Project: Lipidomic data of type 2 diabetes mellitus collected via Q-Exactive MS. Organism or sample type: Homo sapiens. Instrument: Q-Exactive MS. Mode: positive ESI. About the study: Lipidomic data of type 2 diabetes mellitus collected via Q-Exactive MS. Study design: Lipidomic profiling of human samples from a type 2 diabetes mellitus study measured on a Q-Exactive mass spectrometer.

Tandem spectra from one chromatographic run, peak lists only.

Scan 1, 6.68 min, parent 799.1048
Ion m/z;Int.
184.073;13
217.018;100
411.046;30

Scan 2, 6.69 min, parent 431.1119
Ion m/z;Int.
59.061;3
60.082;9
85.065;5
116.968;96
134.979;10
152.990;5
174.149;9
195.036;100
237.083;88
268.299;8
413.342;3

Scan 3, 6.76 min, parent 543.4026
Ion m/z;Int.
57.071;1
59.061;2
69.909;1
71.086;2
81.071;2
83.086;2
95.086;1
104.107;2
109.101;2
116.969;1
119.086;1
184.074;2
230.086;1
237.921;1
293.973;1
317.131;2
543.401;100

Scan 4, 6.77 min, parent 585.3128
Ion m/z;Int.
59.061;5
116.968;70
195.036;100
217.017;6
299.140;4
361.232;61

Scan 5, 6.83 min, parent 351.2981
Ion m/z;Int.
62.982;5
83.022;100
268.299;5
281.131;3
291.265;20
324.150;10
351.298;63

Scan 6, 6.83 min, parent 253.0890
Ion m/z;Int.
59.061;100
108.927;7
116.968;37
168.984;5
195.036;48

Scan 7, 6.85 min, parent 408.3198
Ion m/z;Int.
59.061;1
67.027;6
69.071;1
73.029;1
80.948;1
81.071;1
83.022;3
89.060;1
92.022;2
95.022;1
95.086;1
110.033;19
111.041;5
215.003;2
217.018;4
348.286;11
352.052;1
363.214;1
408.319;100

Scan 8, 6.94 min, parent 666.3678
Ion m/z;Int.
57.069;8
57.073;4
69.034;6
83.048;3
92.022;4
147.115;12
159.080;4
215.143;5
223.052;27
241.062;5
244.997;5
271.205;7
279.114;11
335.177;4
397.061;4
433.154;11
453.123;9
509.186;19
565.246;8
621.310;100
622.313;16
666.368;27

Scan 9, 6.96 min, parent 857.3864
Ion m/z;Int.
116.968;99
134.979;12
152.989;4
195.036;100
236.168;3
237.083;90

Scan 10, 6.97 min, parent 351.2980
Ion m/z;Int.
62.982;3
83.022;100
123.024;3
281.132;3
291.266;18
324.150;13
351.298;71

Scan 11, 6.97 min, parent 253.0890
Ion m/z;Int.
59.061;100
108.927;9
116.968;40
168.984;5
195.036;45

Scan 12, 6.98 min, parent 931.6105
Ion m/z;Int.
69.035;5
83.050;5
147.117;8
215.143;6
223.052;32
241.062;5
244.997;4
268.300;52
269.304;4
271.205;7
279.114;14
311.306;12
335.177;4
397.062;3
433.154;9
453.123;10
509.185;20
565.248;8
621.310;100
622.313;14

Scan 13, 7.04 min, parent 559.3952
Ion m/z;Int.
59.061;3
67.055;2
81.070;3
92.022;10
95.086;3
217.018;57
263.162;9
319.224;29
365.313;7
559.394;100

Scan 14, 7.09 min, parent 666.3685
Ion m/z;Int.
57.071;14
69.035;4
83.050;4
147.117;10
159.080;3
215.143;5
223.052;23
241.062;4
244.997;4
271.205;6
279.114;11
335.176;4
433.154;10
453.123;8
509.184;16
565.250;5
621.310;100
622.313;14
666.368;20

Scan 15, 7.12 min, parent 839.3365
Ion m/z;Int.
92.021;4
165.031;7
217.018;41
353.188;3
645.307;100
646.311;15

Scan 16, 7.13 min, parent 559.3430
Ion m/z;Int.
217.018;100
365.312;12

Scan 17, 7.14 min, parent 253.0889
Ion m/z;Int.
59.061;100
92.023;3
108.927;35
116.968;41
126.937;4
132.963;8
150.956;3
168.984;21
195.036;42

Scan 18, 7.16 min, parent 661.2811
Ion m/z;Int.
58.891;3
58.948;2
59.084;2
92.024;14
210.150;3
296.969;3
304.235;3
528.916;3
661.286;100

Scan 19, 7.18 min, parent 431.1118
Ion m/z;Int.
59.061;9
60.082;19
92.022;9
116.968;96
134.978;8
150.058;3
195.036;96
237.083;100
268.299;13

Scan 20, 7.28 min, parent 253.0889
Ion m/z;Int.
59.061;100
108.927;29
116.968;49
126.937;5
132.963;11
150.955;3
168.984;23
195.036;47

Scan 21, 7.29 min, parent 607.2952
Ion m/z;Int.
89.060;11
92.022;13
133.085;3
217.018;100
218.022;6
326.165;4
413.266;48
414.269;10
590.407;5

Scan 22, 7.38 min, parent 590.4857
Ion m/z;Int.
92.021;3
120.081;31
180.102;16
396.456;100
397.460;10

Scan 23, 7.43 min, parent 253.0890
Ion m/z;Int.
59.061;100
108.927;32
116.968;44
126.937;5
132.963;10
150.956;3
168.984;21
193.003;3
195.036;45

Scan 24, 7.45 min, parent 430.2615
Ion m/z;Int.
59.061;18
60.081;6
92.021;6
116.968;39
195.036;40
237.083;32
268.300;8
311.306;5
358.308;100
359.311;5
394.283;9
430.262;45

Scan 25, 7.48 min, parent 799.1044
Ion m/z;Int.
86.097;3
184.073;15
217.018;100
218.021;3
326.379;3
411.047;23

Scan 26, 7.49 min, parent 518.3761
Ion m/z;Int.
57.071;6
249.067;28
305.130;52
306.133;3
361.192;100
362.196;7
417.255;39
418.258;3
473.318;71
474.321;8
518.375;10

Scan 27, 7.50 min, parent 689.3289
Ion m/z;Int.
55.034;5
98.097;10
156.138;10
198.185;5
217.018;47
495.300;100
496.302;13

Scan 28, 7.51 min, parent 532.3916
Ion m/z;Int.
57.071;4
59.061;100
60.082;34
249.067;22
305.130;38
361.192;72
362.195;5
417.255;27
473.318;49
474.321;5
532.391;7

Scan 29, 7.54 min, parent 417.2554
Ion m/z;Int.
57.071;12
92.020;4
120.081;21
163.087;8
249.067;68
268.300;4
305.130;56
361.192;100
362.197;8
417.256;42

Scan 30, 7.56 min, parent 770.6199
Ion m/z;Int.
57.071;7
249.067;35
305.130;55
361.192;100
362.195;8
417.255;38
473.317;75
474.321;8

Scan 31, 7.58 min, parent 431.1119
Ion m/z;Int.
59.061;9
60.082;11
69.071;3
90.977;4
92.022;9
116.968;100
134.979;10
195.036;98
226.952;3
237.083;88
268.300;13
358.308;21

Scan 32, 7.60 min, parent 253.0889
Ion m/z;Int.
59.061;100
108.927;38
116.968;53
126.937;7
132.963;11
168.984;28
193.002;4
195.036;44
211.031;4

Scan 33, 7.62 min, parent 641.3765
Ion m/z;Int.
92.020;4
116.968;70
119.085;15
195.036;100

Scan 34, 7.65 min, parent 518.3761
Ion m/z;Int.
57.071;4
59.061;4
64.978;3
100.113;20
110.093;4
128.107;4
221.179;3
249.067;30
305.130;51
325.355;4
361.192;100
398.822;3
399.313;4
417.255;34
470.935;4
473.317;74
474.322;5

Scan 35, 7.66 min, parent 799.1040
Ion m/z;Int.
184.073;18
217.018;100
411.046;21

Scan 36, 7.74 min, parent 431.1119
Ion m/z;Int.
59.061;4
60.082;8
92.023;6
116.968;100
134.979;8
195.036;94
237.083;66
268.300;6
311.305;6

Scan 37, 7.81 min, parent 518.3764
Ion m/z;Int.
57.071;4
59.061;78
60.082;100
100.112;8
235.052;9
291.114;9
347.176;16
403.241;8
459.302;10
518.376;8

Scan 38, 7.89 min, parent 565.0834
Ion m/z;Int.
89.060;7
116.968;58
118.984;3
159.015;4
195.036;100
196.040;3
268.949;5
310.997;6
329.007;7
371.054;61

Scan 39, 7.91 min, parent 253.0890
Ion m/z;Int.
59.061;100
108.927;30
116.968;41
126.937;5
132.963;8
168.984;22
195.036;40

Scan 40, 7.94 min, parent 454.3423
Ion m/z;Int.
92.025;3
301.140;7
413.266;100
414.269;13
418.365;57
419.366;7
454.342;31

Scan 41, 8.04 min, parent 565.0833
Ion m/z;Int.
89.060;7
116.968;61
118.984;4
133.065;5
133.086;3
159.015;3
195.036;100
268.950;7
310.996;5
329.007;10
371.054;69

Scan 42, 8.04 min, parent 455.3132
Ion m/z;Int.
57.071;3
59.061;4
92.021;10
239.001;3
301.141;12
413.266;100
414.270;44
418.365;22
419.371;6
455.311;65

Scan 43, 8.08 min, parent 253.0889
Ion m/z;Int.
59.061;100
108.927;33
116.968;45
126.938;5
132.963;10
150.956;3
168.984;18
195.036;46

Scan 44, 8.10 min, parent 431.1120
Ion m/z;Int.
59.061;7
60.082;13
90.977;3
92.022;3
116.968;100
134.979;9
195.036;81
237.083;79
268.299;14
311.305;7

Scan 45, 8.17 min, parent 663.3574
Ion m/z;Int.
57.071;3
79.905;3
87.120;3
116.968;4
195.035;4
217.018;100
327.078;15
379.140;4
383.139;8
427.129;4
439.200;7
469.329;55
470.329;5
495.265;23
576.663;4

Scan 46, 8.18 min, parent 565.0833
Ion m/z;Int.
89.060;7
116.968;61
118.984;3
195.036;100
268.950;6
310.996;6
329.007;9
371.054;54

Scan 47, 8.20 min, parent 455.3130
Ion m/z;Int.
92.021;16
182.803;3
189.016;4
301.143;10
413.266;100
414.269;52
430.329;4
455.311;60

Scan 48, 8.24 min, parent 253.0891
Ion m/z;Int.
59.061;100
108.927;33
116.968;49
126.937;6
132.963;8
150.956;3
168.984;19
195.036;44
211.031;3

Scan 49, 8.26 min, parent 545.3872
Ion m/z;Int.
59.061;100
60.082;6
100.112;10
195.036;5
263.083;4
319.145;8
375.209;14
431.270;6
487.334;15

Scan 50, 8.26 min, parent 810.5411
Ion m/z;Int.
86.097;17
125.000;8
184.073;100
810.539;10

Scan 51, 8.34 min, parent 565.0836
Ion m/z;Int.
89.060;5
116.968;63
118.984;3
134.979;3
195.036;100
268.950;7
310.997;5
329.007;9
353.042;3
371.054;62
372.058;3

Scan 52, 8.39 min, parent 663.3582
Ion m/z;Int.
92.021;13
217.018;100
218.022;4
327.077;6
383.139;6
439.203;13
469.329;60
470.334;6
495.264;17
596.855;3
607.389;9

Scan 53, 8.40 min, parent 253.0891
Ion m/z;Int.
59.061;100
108.927;28
116.968;42
126.937;5
132.963;9
150.956;3
168.984;21
195.036;49

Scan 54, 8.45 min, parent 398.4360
Ion m/z;Int.
57.070;4
69.071;2
71.086;2
72.081;12
86.097;9
87.961;2
95.086;2
323.332;3
340.394;2
380.427;19
381.430;2
381.769;2
398.434;100

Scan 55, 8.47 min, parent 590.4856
Ion m/z;Int.
116.968;100
134.979;9
152.989;4
195.036;98
237.083;97
238.087;3
354.409;29
355.411;3

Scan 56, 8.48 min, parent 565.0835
Ion m/z;Int.
89.060;7
116.968;57
118.984;4
159.015;3
195.036;100
268.950;6
310.996;6
329.007;8
353.043;3
354.409;4
371.054;61

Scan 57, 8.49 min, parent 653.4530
Ion m/z;Int.
89.060;10
133.085;4
177.112;4
182.096;11
217.018;4
225.102;5
269.091;10
373.097;3
459.345;3
479.399;83
480.403;14
523.389;20
567.407;14
581.241;3
611.405;62
612.406;14
637.299;4
653.452;100

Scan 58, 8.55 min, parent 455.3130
Ion m/z;Int.
57.071;4
71.086;4
129.055;3
301.142;12
413.266;100
414.269;55
419.669;3
437.439;3
455.311;61

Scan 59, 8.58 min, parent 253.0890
Ion m/z;Int.
59.061;100
92.024;4
108.927;42
116.968;50
126.937;5
132.963;11
150.956;6
168.984;30
193.002;5
195.036;43

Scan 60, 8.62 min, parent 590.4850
Ion m/z;Int.
116.968;89
134.978;10
195.036;100
237.083;95
354.409;34
355.412;5
